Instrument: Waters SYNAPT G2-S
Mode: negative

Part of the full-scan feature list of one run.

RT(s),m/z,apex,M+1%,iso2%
417,474.237,1.6e3,-,-
417,521.330,1.6e3,-,-
417,489.194,1.3e3,-,-
417,557.256,1.0e3,-,-
422,517.297,2.4e3,-,-
422,563.283,1.4e3,-,-
422,513.122,7.6e2,-,-
422,489.304,5.7e2,-,-
426,433.241,2.4e3,-,-
426,449.129,1.8e3,-,-
426,341.195,1.7e3,-,-
426,495.257,1.6e3,-,-
426,329.232,1.5e3,-,-
426,194.038,1.1e3,-,-
426,516.284,1.0e3,-,-
426,455.263,9.2e2,-,-
426,313.203,7.5e2,-,-
426,487.289,6.3e2,-,-
431,399.183,2.5e3,-,-
431,535.240,2.2e3,-,-
431,469.206,2.0e3,-,-
431,193.123,1.9e3,-,-
431,499.252,1.6e3,-,-
431,543.278,1.3e3,-,-
431,393.227,9.5e2,-,-
434,323.194,2.5e3,-,-
434,195.139,2.4e3,-,-
434,207.138,2.4e3,-,-
434,471.111,2.1e3,-,-
434,425.180,1.4e3,-,-
434,443.264,8.8e2,-,-
434,145.931,5.9e2,-,-
438,471.220,1.3e3,-,-
438,503.320,1.2e3,-,-
438,511.281,1.0e3,-,-
438,419.263,1.0e3,-,-
438,501.304,9.6e2,-,-
438,239.074,8.9e2,-,-
438,549.231,8.5e2,-,-
438,541.262,8.4e2,-,-
